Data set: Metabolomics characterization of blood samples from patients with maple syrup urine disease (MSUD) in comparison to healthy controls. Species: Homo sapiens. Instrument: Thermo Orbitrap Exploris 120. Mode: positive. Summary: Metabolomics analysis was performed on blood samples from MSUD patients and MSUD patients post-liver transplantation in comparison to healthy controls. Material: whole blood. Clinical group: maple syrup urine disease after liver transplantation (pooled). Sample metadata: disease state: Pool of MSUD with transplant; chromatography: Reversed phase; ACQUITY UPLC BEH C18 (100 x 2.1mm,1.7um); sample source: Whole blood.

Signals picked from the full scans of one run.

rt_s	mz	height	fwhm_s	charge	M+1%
30	391.7836	1.9e5	1	-	-
30	254.0190	1.9e5	2	-	-
30	151.0478	1.8e5	2	-	-
30	247.9124	1.8e5	2	-	-
30	430.8091	1.8e5	1	-	-
30	338.9054	1.8e5	1	-	-
30	307.8685	1.8e5	1	-	-
30	267.9152	1.7e5	2	-	-
30	198.8760	1.7e5	3	-	-
30	288.7819	1.7e5	2	-	-
30	319.1612	1.6e5	2	-	-
30	266.9311	1.5e5	1	-	-
30	243.9185	1.4e5	1	-	-
30	168.4443	1.2e5	1	-	-
30	469.7104	1.1e5	1	-	-
30	174.8959	1.4e6	2	-	-
30	452.6079	1.3e6	1	-	-
30	184.0733	1.1e6	3	-	-
30	378.6752	1.1e6	1	-	-
30	436.6338	1.1e6	1	-	-
30	188.8253	1.1e6	2	-	-
30	172.8513	1.1e6	1	-	-
30	396.6464	9.3e5	1	-	-
30	512.5638	7.9e5	1	-	-
30	188.1393	7.9e5	2	-	-
30	528.5379	7.6e5	1	-	-
30	180.0033	6.1e5	2	-	-
30	450.6107	6.0e5	1	-	-
30	526.5406	5.8e5	1	-	-
30	392.6519	5.5e5	1	-	-
30	440.6284	5.2e5	1	-	-
30	286.7715	4.8e5	1	-	-
30	466.5846	4.6e5	1	-	-
30	230.9431	4.6e5	2	-	-
30	230.8101	4.4e5	1	-	-
30	221.0421	4.4e5	2	-	-
30	158.9220	3.8e5	3	-	-
30	228.8130	3.7e5	1	-	-
30	366.8915	3.5e5	1	-	-
30	290.7658	3.3e5	1	-	-
30	422.6572	3.2e5	1	-	-
30	140.0683	3.2e5	1	-	-
30	308.7373	3.1e5	1	-	-
30	306.7871	2.5e5	1	-	-
30	309.0582	2.5e5	2	-	-
30	351.7959	2.3e5	1	-	-
30	190.8232	2.3e5	1	-	-
30	277.8636	2.3e5	2	-	-
30	152.0319	2.3e5	2	-	-
30	474.5738	2.2e5	1	-	-
30	80.9479	2.2e5	3	-	-
30	253.9357	2.2e5	1	-	-
30	284.8729	2.1e5	3	-	-
30	158.0214	2.1e5	1	-	-
30	308.7844	1.9e5	1	-	-
30	172.0006	1.9e5	2	-	-
30	319.8481	1.8e5	1	-	-
30	379.8036	1.8e5	1	-	-
30	317.8511	1.8e5	1	-	-
30	418.6754	1.7e5	1	-	-
30	266.7529	1.7e5	1	-	-
30	414.8352	1.6e5	1	-	-
30	395.7776	1.3e5	1	-	-
30	168.0057	1.3e5	2	-	-
30	287.9388	1.0e5	1	-	-
30	223.9721	1.2e6	1	-	-
30	245.9541	7.2e5	1	-	-
30	276.9851	7.2e5	1	-	-
30	279.0476	6.6e5	2	-	-
30	319.8866	5.6e5	1	-	-
30	261.9280	5.4e5	1	-	-
30	261.0112	4.0e5	2	-	-
30	208.9611	3.8e5	2	-	-
30	352.9150	3.3e5	1	-	-
30	303.9127	3.2e5	1	-	-
30	229.9801	3.0e5	1	-	-
30	350.9177	2.9e5	1	-	-
30	321.8842	2.7e5	1	-	-
30	334.9438	2.4e5	1	-	-
30	278.9823	2.3e5	1	-	-
30	335.8606	2.3e5	1	-	-
30	225.9702	2.1e5	1	-	-
30	105.1043	2.0e5	2	-	-
30	281.9307	1.8e5	1	-	-
30	297.9048	1.8e5	1	-	-
30	336.9411	1.7e5	1	-	-
30	343.9310	1.1e5	1	-	-
31	207.9982	1.2e6	2	-	-
31	186.0162	8.0e5	2	-	-
31	338.9853	4.0e5	2	-	-
31	155.0427	3.0e5	2	-	-
31	205.0682	2.8e5	2	-	-
31	142.0475	2.3e5	2	-	-
31	192.0243	1.8e5	1	-	-
31	236.0408	1.3e5	1	-	-
31	170.0423	9.5e5	2	-	-
31	198.0849	4.9e5	1	-	-
31	189.1346	4.5e5	2	-	-
31	192.9872	3.9e5	3	-	-
31	268.9823	2.8e5	2	-	-
31	263.0737	2.7e5	2	-	-
31	298.9928	2.6e5	2	-	-
31	142.0264	1.8e5	2	-	-
31	323.0115	1.7e5	1	-	-
31	283.0189	1.6e5	2	-	-
31	253.0083	1.5e5	2	-	-
31	210.9977	1.4e5	2	-	-
31	133.0609	1.3e6	3	1	4
31	106.0501	1.2e6	3	-	-
31	102.0552	8.9e5	3	-	-
31	193.1547	8.6e5	2	-	-
31	223.0924	6.1e5	2	-	-
31	270.1183	5.0e5	2	-	-
31	256.1027	4.7e5	1	-	-
31	132.0657	4.6e5	3	-	-
31	84.0445	4.5e5	3	-	-
31	241.1031	3.8e5	2	-	-
31	76.0393	2.8e5	2	-	-
31	74.0600	2.8e5	3	-	-
31	88.0394	2.1e5	3	-	-
31	378.9592	1.9e5	4	-	-
31	116.0344	1.7e5	3	-	-
31	109.0286	1.7e5	3	-	-
31	336.1403	1.2e5	2	-	-
32	145.0496	1.5e6	4	-	-
32	85.0285	1.3e6	3	1	4
32	180.0866	1.1e6	1	1	8
32	171.0053	7.0e5	4	-	-
32	216.0631	5.0e5	2	-	-
32	103.0392	3.3e5	3	-	-
32	191.0662	3.0e5	3	-	-
32	183.0862	2.5e5	3	-	-
32	117.0661	2.1e5	2	-	-
32	308.1088	1.9e5	3	-	-
32	309.1291	1.9e5	2	-	-
32	262.1398	1.3e5	3	-	-
32	408.0902	1.2e5	2	-	-
32	351.0687	1.2e5	2	-	-
32	288.0747	1.2e5	2	-	-
32	166.0532	7.8e5	3	-	-
32	252.1077	4.3e5	2	-	-
32	76.0757	2.6e5	2	-	-
32	333.0582	2.4e5	3	-	-
32	260.1352	2.2e5	2	-	-
32	290.0757	1.7e5	2	-	-
32	144.0656	1.5e5	8	-	-
32	290.1459	1.0e5	2	-	-
32	115.0868	1.0e5	4	-	-
32	260.0530	3.5e5	3	-	-
32	113.0000	1.2e5	3	-	-
32	223.0813	1.2e5	3	-	-
32	87.0806	1.4e6	3	-	-
32	127.0391	1.4e6	4	1	7
32	180.0866	1.4e6	2	1	6
32	160.0969	9.5e5	3	1	7
32	97.0286	8.1e5	3	-	-
32	212.0430	7.7e5	3	-	-
32	129.0659	5.6e5	1	-	-
32	225.0158	4.4e5	3	-	-
32	222.0972	3.7e5	5	-	-
32	263.0526	2.8e5	3	-	-
32	94.0653	2.0e5	2	-	-
32	115.0634	2.0e5	2	-	-
32	177.0870	1.9e5	14	-	-
32	146.0813	1.5e5	3	-	-
32	414.0455	1.5e5	2	-	-
32	294.0033	1.3e5	2	-	-
32	277.0320	1.2e5	2	-	-
32	335.1561	1.1e5	1	-	-
32	116.0455	1.1e5	3	-	-
33	340.0809	7.4e5	4	1	11
33	356.0758	5.4e5	4	-	-
33	159.0513	3.9e5	3	-	-
33	447.0677	3.7e5	2	-	-
33	117.0548	3.3e5	7	-	-
33	187.0002	3.0e5	5	-	-
33	265.0230	2.8e5	3	-	-
33	347.1673	2.4e5	3	-	-
33	342.1395	1.8e5	3	-	-
33	456.1825	1.7e5	2	-	-
33	374.0418	1.7e5	4	-	-
33	432.1712	1.7e5	1	-	-
33	182.0481	1.5e5	4	-	-
33	274.6374	1.1e5	2	-	-
33	299.0619	1.1e5	3	-	-
33	381.0794	6.9e5	2	1	17
33	263.0875	6.7e5	11	-	-
33	338.0652	3.5e5	4	-	-
33	490.1769	3.2e5	2	1	24
33	308.0911	3.1e5	3	-	-
33	462.1818	1.8e5	2	-	-
33	115.0391	1.4e5	6	-	-
33	403.1558	1.4e5	2	-	-
33	441.1004	1.4e5	3	-	-
33	324.0591	1.3e5	2	-	-
33	476.1610	1.3e5	2	-	-
33	284.0800	1.3e5	3	-	-
33	167.0485	1.3e5	2	-	-
33	445.0866	1.1e5	3	-	-
33	322.9928	1.4e6	16	-	-
